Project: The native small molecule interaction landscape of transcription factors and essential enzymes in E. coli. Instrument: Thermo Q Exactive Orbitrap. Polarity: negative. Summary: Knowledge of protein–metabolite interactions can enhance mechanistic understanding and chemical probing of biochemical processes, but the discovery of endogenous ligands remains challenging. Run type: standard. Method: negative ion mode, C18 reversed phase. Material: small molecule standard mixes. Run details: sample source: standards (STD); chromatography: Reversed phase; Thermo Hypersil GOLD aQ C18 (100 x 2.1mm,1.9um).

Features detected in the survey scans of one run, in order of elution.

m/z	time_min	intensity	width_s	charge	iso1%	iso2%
226.942	0.13	2.7e3	10	-	-	-
296.867	0.17	3.5e3	10	-	-	-
239.899	0.17	3.3e3	14	-	-	-
218.963	0.21	3.9e3	10	-	-	-
478.809	0.21	3.8e3	13	-	-	-
311.975	0.23	3.9e3	17	-	-	-
316.897	0.23	3.3e3	7	-	-	-
466.791	0.24	3.7e3	7	-	-	-
197.027	0.24	3.5e3	9	-	-	-
496.802	0.24	3.3e3	10	-	-	-
297.243	0.24	2.7e3	11	-	-	-
178.954	0.26	6.5e3	7	-	-	-
266.907	0.26	5.0e3	4	-	-	-
288.894	0.26	3.5e3	7	-	-	-
269.049	0.26	3.5e3	6	-	-	-
238.907	0.26	2.7e3	7	-	-	-
310.879	0.28	4.1e3	11	-	-	-
414.845	0.28	3.9e3	4	-	-	-
418.807	0.28	3.5e3	11	-	-	-
492.774	0.28	3.4e3	12	-	-	-
354.908	0.28	3.0e3	10	-	-	-
264.109	0.28	2.7e3	4	-	-	-
182.963	0.32	6.3e3	4	-	-	-
326.869	0.32	4.1e3	13	-	-	-
406.903	0.32	3.2e3	13	-	-	-
244.868	0.34	3.6e3	17	-	-	-
404.802	0.34	2.8e3	9	-	-	-
200.871	0.36	2.2e4	4	-	-	-
203.955	0.37	9.6e4	4	-	-	-
162.838	0.37	9.2e4	4	-	-	-
214.909	0.37	4.7e4	5	-	-	-
204.880	0.37	3.8e4	3	-	-	-
228.866	0.37	3.6e4	3	-	-	-
206.877	0.37	2.7e4	3	-	-	-
230.863	0.37	2.7e4	3	-	-	-
202.868	0.37	1.7e4	4	-	-	-
224.914	0.37	9.2e3	4	-	-	-
295.025	0.39	1.0e5	4	-	-	-
268.886	0.39	1.0e5	4	-	-	-
160.841	0.39	9.5e4	4	-	-	-
238.895	0.39	7.5e4	4	-	-	-
250.912	0.39	5.9e4	4	-	-	-
154.897	0.39	4.7e4	4	-	-	-
315.939	0.39	4.1e4	4	-	-	-
159.844	0.39	4.0e4	4	-	-	-
156.894	0.39	3.8e4	4	-	-	-
240.891	0.39	3.7e4	4	-	-	-
252.909	0.39	3.6e4	3	-	-	-
261.970	0.39	3.2e4	4	-	-	-
285.956	0.39	3.1e4	3	-	-	-
172.829	0.39	2.5e4	3	-	-	-
370.850	0.39	2.0e4	3	-	-	-
313.951	0.41	1.1e5	5	-	-	-
196.009	0.41	9.5e4	5	-	-	-
377.922	0.41	7.8e4	5	-	-	-
470.987	0.41	7.6e4	4	-	-	-
410.853	0.41	6.7e4	4	-	-	-
396.848	0.41	5.5e4	4	-	-	-
297.973	0.41	5.1e4	3	-	-	-
252.901	0.41	4.8e4	5	-	-	-
428.820	0.41	4.4e4	4	-	-	-
254.898	0.41	3.1e4	5	-	-	-
168.014	0.41	2.9e4	4	-	-	-
364.900	0.43	1.1e5	7	-	-	-
585.882	0.43	1.0e5	4	-	-	-
494.857	0.43	8.3e4	35	-	-	-
501.931	0.43	7.5e4	4	-	-	-
443.908	0.43	6.7e4	4	-	-	-
470.820	0.43	6.4e4	3	-	-	-
355.940	0.43	6.1e4	11	-	-	-
391.943	0.43	5.8e4	4	-	-	-
361.952	0.43	5.6e4	4	-	-	-
490.847	0.43	5.2e4	5	-	-	-
504.808	0.43	4.9e4	3	-	-	-
421.955	0.43	4.8e4	3	-	-	-
346.925	0.43	4.8e4	5	-	-	-
439.948	0.43	4.3e4	4	-	-	-
234.943	0.43	4.0e4	4	-	-	-
601.859	0.44	1.0e5	5	-	-	-
313.855	0.44	1.0e5	3	-	-	-
376.918	0.44	7.6e4	27	-	-	-
406.892	0.44	7.5e4	6	-	-	-
542.804	0.44	5.8e4	4	-	-	-
508.819	0.44	5.6e4	4	-	-	-
590.792	0.44	5.5e4	4	-	-	-
472.848	0.44	5.2e4	7	-	-	-
426.840	0.44	4.4e4	5	-	-	-
312.920	0.44	4.1e4	4	-	-	-
608.786	0.44	4.1e4	5	-	-	-
634.817	0.46	9.1e4	23	-	-	-
604.826	0.46	7.4e4	24	-	-	-
276.953	0.46	5.8e4	11	-	-	-
474.849	0.46	5.8e4	30	-	-	-
386.868	0.46	4.8e4	6	-	-	-
586.828	0.46	4.8e4	10	-	-	-
640.772	0.46	4.7e4	5	-	-	-
370.890	0.46	4.1e4	6	-	-	-
862.724	0.46	3.8e4	4	-	-	-
199.169	0.46	3.8e4	5	-	-	-
356.875	0.46	3.7e4	4	-	-	-
171.019	0.46	3.4e4	5	-	-	-
356.892	0.46	3.0e4	6	-	-	-
229.998	0.48	1.0e5	7	-	-	-
322.941	0.48	9.5e4	16	-	-	-
359.956	0.48	8.9e4	6	-	-	-
275.928	0.48	8.7e4	18	-	-	-
226.965	0.48	5.1e4	7	-	-	-
241.011	0.48	3.7e4	6	-	-	-
304.776	0.51	9.5e4	8	-	-	-
651.818	0.51	7.9e4	18	-	-	-
292.937	0.51	4.2e4	7	-	-	-
337.967	0.52	1.1e5	4	-	-	-
741.803	0.52	1.0e5	4	-	-	-
485.897	0.52	6.6e4	7	-	-	-
467.925	0.52	5.9e4	4	-	-	-
516.895	0.52	3.9e4	7	-	-	-
792.790	0.54	1.2e5	13	-	-	-
801.749	0.54	1.0e5	16	1	57	-
946.717	0.54	9.5e4	11	-	-	-
494.346	0.54	9.0e4	5	-	-	-
634.838	0.54	8.6e4	10	-	-	-
812.760	0.54	7.7e4	13	-	-	-
729.785	0.54	7.1e4	7	-	-	-
551.337	0.54	7.0e4	4	-	-	-
829.731	0.54	6.8e4	15	-	-	-
424.884	0.54	5.6e4	11	-	-	-
340.890	0.56	1.0e5	21	-	-	-
662.832	0.56	9.1e4	11	-	-	-
570.808	0.56	8.7e4	16	-	-	-
868.731	0.56	8.6e4	16	-	-	-
964.670	0.56	7.4e4	17	-	-	-
809.268	0.56	7.0e4	9	-	-	-
818.754	0.56	6.9e4	5	-	-	-
922.747	0.56	6.4e4	8	-	-	-
735.800	0.56	6.3e4	7	-	-	-
750.761	0.57	1.0e5	18	-	-	-
524.850	0.57	1.0e5	23	-	-	-
613.830	0.57	9.4e4	11	-	-	-
889.726	0.57	9.1e4	11	-	-	-
356.875	0.57	8.8e4	24	-	-	-
429.843	0.57	8.3e4	21	-	-	-
793.760	0.57	8.1e4	18	-	-	-
491.835	0.57	7.4e4	4	-	-	-
867.732	0.57	6.8e4	10	-	-	-
634.791	0.57	6.4e4	11	-	-	-
192.167	0.57	6.4e4	22	-	-	-
283.264	0.57	6.3e4	36	-	-	-
785.770	0.57	6.3e4	19	-	-	-
760.766	0.57	6.1e4	12	-	-	-
800.778	0.57	5.8e4	6	-	-	-
182.945	0.57	5.5e4	27	-	-	-
503.862	0.57	5.3e4	13	-	-	-
679.310	0.59	1.1e5	12	-	-	-
803.751	0.59	1.1e5	12	-	-	-
454.840	0.59	1.1e5	28	-	-	-
490.828	0.59	1.0e5	26	-	-	-
619.786	0.59	9.8e4	17	-	-	-
463.831	0.59	9.7e4	22	-	-	-
980.647	0.59	9.6e4	15	-	-	-
814.720	0.59	9.4e4	12	-	-	-
681.783	0.59	9.1e4	11	-	-	-
902.696	0.59	8.7e4	14	-	-	-
506.874	0.59	8.5e4	20	-	-	-
563.799	0.59	8.3e4	15	-	-	-
656.752	0.59	8.0e4	23	-	-	-
405.867	0.59	7.9e4	17	-	-	-
817.257	0.59	7.8e4	12	-	-	-
582.801	0.59	7.3e4	13	-	-	-
858.741	0.59	7.3e4	8	-	-	-
584.798	0.59	7.1e4	21	-	-	-
567.824	0.59	6.7e4	12	-	-	-
336.879	0.59	6.4e4	23	-	-	-
468.876	0.59	6.3e4	28	-	-	-
730.787	0.59	6.1e4	6	-	-	-
274.962	0.59	6.0e4	23	-	-	-
244.946	0.59	6.0e4	24	-	-	-
956.701	0.59	6.0e4	6	-	-	-
708.802	0.59	5.9e4	15	-	-	-
834.713	0.59	5.9e4	21	-	-	-
883.731	0.59	5.9e4	5	-	-	-
409.876	0.59	5.9e4	32	-	-	-
802.251	0.59	5.7e4	8	2	101	-
499.849	0.59	5.5e4	13	-	-	-
499.824	0.60	1.1e5	10	-	-	-
837.717	0.60	1.1e5	14	-	-	-
753.775	0.60	1.1e5	12	-	-	-
671.792	0.60	1.1e5	18	1	66	69
521.313	0.60	1.0e5	12	-	-	-
413.857	0.60	9.4e4	14	-	-	-
765.721	0.60	8.9e4	13	-	-	-
461.851	0.60	8.6e4	24	-	-	-
761.762	0.60	8.5e4	10	-	-	-
782.768	0.60	8.2e4	16	-	-	-
466.842	0.60	8.1e4	28	-	-	-
607.820	0.60	7.7e4	18	1	53	-
809.737	0.60	7.7e4	15	-	-	-
850.690	0.60	7.6e4	20	-	-	-
873.746	0.60	7.5e4	11	-	-	-
811.738	0.60	6.8e4	8	-	-	-
643.282	0.60	6.7e4	11	2	119	-
967.673	0.60	6.7e4	11	-	-	-
699.771	0.60	6.5e4	6	-	-	-
393.896	0.60	6.4e4	29	-	-	-
928.690	0.60	6.3e4	16	-	-	-
405.886	0.60	6.1e4	9	-	-	-
485.856	0.60	6.1e4	29	-	-	-
319.933	0.60	5.6e4	19	-	-	-
608.787	0.60	5.5e4	23	-	-	-
682.803	0.60	5.3e4	19	-	-	-
556.804	0.60	5.0e4	26	-	-	-
923.718	0.60	4.9e4	9	-	-	-
677.749	0.60	4.7e4	18	-	-	-
562.867	0.60	4.7e4	13	-	-	-
442.860	0.62	1.1e5	21	-	-	-
540.828	0.62	1.0e5	18	-	-	-
541.835	0.62	9.0e4	15	-	-	-
728.782	0.62	8.5e4	16	-	-	-
523.854	0.62	7.5e4	23	-	-	-
497.818	0.62	7.1e4	23	-	-	-
412.865	0.62	7.1e4	16	-	-	-
654.808	0.62	7.0e4	14	-	-	-
685.765	0.62	6.5e4	17	-	-	-
887.691	0.62	6.0e4	12	-	-	-
774.736	0.62	5.8e4	6	-	-	-
629.777	0.62	5.7e4	11	-	-	-
524.833	0.62	5.5e4	32	-	-	-
548.798	0.62	4.9e4	20	-	-	-
866.728	0.64	1.1e5	14	-	-	-
695.288	0.64	9.6e4	13	-	-	-
394.892	0.64	9.4e4	29	-	-	-
542.892	0.64	9.4e4	12	-	-	-
551.820	0.64	8.8e4	13	-	-	-
507.811	0.64	8.3e4	17	-	-	-
700.744	0.64	8.1e4	18	-	-	-
746.761	0.64	7.8e4	11	-	-	-
538.811	0.64	7.7e4	25	-	-	-
433.847	0.64	7.7e4	28	-	-	-
556.840	0.64	7.6e4	12	-	-	-
572.797	0.64	7.2e4	28	-	-	-
624.763	0.64	7.0e4	18	-	-	-
768.734	0.64	7.0e4	26	-	-	-
610.782	0.64	6.9e4	33	-	-	-
749.744	0.64	6.8e4	16	-	-	-
623.817	0.64	6.4e4	9	-	-	-
442.831	0.64	6.3e4	6	-	-	-
550.324	0.64	6.1e4	12	2	67	-
782.718	0.64	5.9e4	12	-	-	-
324.881	0.64	5.5e4	27	-	-	-
370.890	0.64	5.5e4	25	-	-	-
932.712	0.64	5.1e4	9	-	-	-
683.748	0.64	4.7e4	16	-	-	-
626.759	0.64	4.6e4	23	-	-	-
630.309	0.65	1.1e5	11	2	77	-
707.761	0.65	1.1e5	15	-	-	-
555.806	0.65	1.1e5	15	-	-	-
692.755	0.65	1.1e5	16	2	53	-
278.923	0.65	1.1e5	33	-	-	-
521.811	0.65	1.0e5	13	-	-	-
519.843	0.65	9.3e4	19	-	-	-
578.802	0.65	8.9e4	16	-	-	-
514.820	0.65	8.4e4	13	-	-	-
845.706	0.65	8.0e4	13	-	-	-
955.706	0.65	7.7e4	14	-	-	-
496.886	0.65	7.2e4	14	-	-	-
825.246	0.65	7.2e4	8	-	-	-
505.833	0.65	7.1e4	14	-	-	-
279.894	0.65	6.9e4	20	-	-	-
505.806	0.65	6.3e4	10	-	-	-
830.699	0.65	6.1e4	7	-	-	-
624.816	0.65	5.9e4	19	-	-	-
586.793	0.65	5.5e4	17	-	-	-
721.765	0.65	5.3e4	9	-	-	-
601.776	0.65	5.2e4	5	-	-	-
292.913	0.67	1.1e5	31	-	-	-
175.016	0.67	9.8e4	23	-	-	-
684.764	0.67	9.7e4	17	-	-	-
304.768	0.67	9.6e4	9	-	-	-
656.786	0.67	8.3e4	14	-	-	-
334.881	0.67	7.8e4	24	-	-	-
599.797	0.67	7.5e4	19	-	-	-
319.889	0.67	7.4e4	22	-	-	-
742.728	0.67	7.2e4	14	-	-	-
822.710	0.67	6.5e4	10	-	-	-
296.992	0.67	6.5e4	12	-	-	-
571.791	0.67	6.4e4	18	-	-	-
640.773	0.67	6.3e4	11	-	-	-
646.784	0.67	5.1e4	24	-	-	-
874.717	0.67	5.1e4	12	-	-	-
651.271	0.67	4.6e4	9	-	-	-
283.081	0.68	9.7e4	4	-	-	-
591.809	0.68	7.4e4	20	-	-	-
526.021	0.68	7.4e4	4	-	-	-
274.903	0.68	6.3e4	26	-	-	-
488.847	0.68	5.3e4	13	-	-	-
542.823	0.68	5.0e4	16	-	-	-
497.003	0.70	1.1e5	5	-	-	-
368.902	0.70	1.1e5	9	-	-	-
450.997	0.70	8.7e4	4	-	-	-
304.776	0.70	7.8e4	14	-	-	-
866.669	0.70	4.4e4	12	-	-	-
350.928	0.72	1.0e5	9	-	-	-
892.734	0.72	9.4e4	19	-	-	-
496.864	0.72	9.3e4	11	-	-	-
368.973	0.72	7.6e4	5	-	-	-
654.755	0.72	7.4e4	29	-	-	-
746.797	0.72	6.8e4	6	-	-	-
666.774	0.72	5.9e4	10	-	-	-
669.758	0.72	5.6e4	10	-	-	-
238.945	0.72	5.2e4	6	-	-	-
992.681	0.72	4.3e4	7	-	-	-
738.744	0.73	8.1e4	16	-	-	-
604.780	0.73	6.1e4	11	-	-	-
720.741	0.73	6.0e4	8	-	-	-
470.903	0.73	5.3e4	8	-	-	-
546.818	0.73	4.8e4	9	-	-	-
596.791	0.73	4.6e4	7	-	-	-
311.925	0.73	3.9e4	18	-	-	-
639.780	0.73	3.2e4	13	-	-	-
190.927	0.75	9.1e4	18	-	-	-
754.722	0.75	8.7e4	24	-	-	-
862.722	0.75	8.2e4	17	-	-	-
476.859	0.75	7.8e4	13	-	-	-
574.811	0.75	7.4e4	13	-	-	-
344.906	0.75	7.3e4	14	-	-	-
471.819	0.75	6.9e4	22	-	-	-
481.838	0.75	6.9e4	10	-	-	-
297.877	0.75	6.7e4	18	-	-	-
716.786	0.75	6.2e4	10	-	-	-
458.887	0.75	5.5e4	11	-	-	-
440.888	0.75	5.4e4	4	-	-	-
441.835	0.75	5.3e4	22	-	-	-
680.753	0.75	5.0e4	10	-	-	-
299.876	0.75	4.7e4	8	-	-	-
552.806	0.75	3.5e4	12	-	-	-
685.736	0.75	3.2e4	10	-	-	-
469.839	0.76	7.0e4	23	-	-	-
590.791	0.76	6.8e4	18	-	-	-
508.819	0.76	6.3e4	25	-	-	-
180.899	0.76	6.0e4	16	-	-	-
613.777	0.76	4.3e4	10	-	-	-
655.755	0.76	4.1e4	15	-	-	-
382.874	0.76	3.1e4	13	-	-	-
443.813	0.76	3.0e4	7	-	-	-
606.770	0.78	1.0e5	36	-	-	-
599.962	0.78	9.0e4	3	-	-	-
302.099	0.78	8.1e4	5	-	-	-
376.878	0.78	7.6e4	19	-	-	-
321.904	0.78	6.7e4	17	-	-	-
452.864	0.78	6.2e4	24	-	-	-
668.766	0.78	5.0e4	7	-	-	-
782.718	0.78	4.7e4	7	-	-	-
628.750	0.78	3.7e4	12	-	-	-
294.946	0.78	2.9e4	13	-	-	-
341.029	0.80	7.3e4	4	-	-	-
324.862	0.80	7.1e4	23	-	-	-
584.967	0.80	5.8e4	4	-	-	-
325.053	0.80	5.5e4	4	-	-	-
258.075	0.80	5.4e4	4	-	-	-
684.729	0.80	4.6e4	14	-	-	-
928.692	0.80	2.8e4	6	-	-	-
425.846	0.81	8.7e4	26	-	-	-
454.821	0.81	7.0e4	19	-	-	-
544.879	0.81	6.5e4	4	-	-	-
175.017	0.81	6.1e4	10	-	-	-
499.327	0.81	3.7e4	10	-	-	-
621.805	0.81	3.4e4	9	-	-	-
608.766	0.81	3.1e4	11	-	-	-
641.983	0.83	1.1e5	4	-	-	-
336.062	0.83	9.4e4	5	-	-	-
542.806	0.83	9.0e4	26	-	-	-
174.895	0.83	6.3e4	18	-	-	-
366.090	0.83	6.2e4	4	-	-	-
282.907	0.83	5.3e4	15	-	-	-
253.107	0.83	4.8e4	4	-	-	-
480.824	0.83	4.7e4	16	-	-	-
279.918	0.83	4.3e4	12	-	-	-
581.940	0.83	4.1e4	9	-	-	-
407.858	0.83	4.0e4	8	-	-	-
634.767	0.83	3.4e4	10	-	-	-
740.742	0.83	2.7e4	6	-	-	-
600.778	0.85	9.0e4	25	-	-	-
440.966	0.85	8.9e4	16	-	-	-
386.868	0.85	8.4e4	29	-	-	-
442.840	0.85	8.3e4	30	-	-	-
466.020	0.85	6.9e4	4	-	-	-
356.892	0.85	4.9e4	23	-	-	-
572.780	0.85	4.9e4	13	-	-	-
295.889	0.85	4.4e4	16	-	-	-
415.846	0.86	8.6e4	16	-	-	-
400.840	0.86	5.1e4	13	-	-	-
416.844	0.86	4.8e4	15	-	-	-
199.006	0.86	4.4e4	19	-	-	-
450.819	0.86	4.4e4	5	-	-	-
490.846	0.86	4.2e4	14	-	-	-
191.945	0.86	4.1e4	12	-	-	-
555.781	0.86	3.4e4	6	-	-	-
537.971	0.86	3.4e4	5	-	-	-
346.926	0.86	2.9e4	12	-	-	-
400.857	0.86	2.6e4	6	-	-	-
170.870	0.88	4.9e4	13	-	-	-
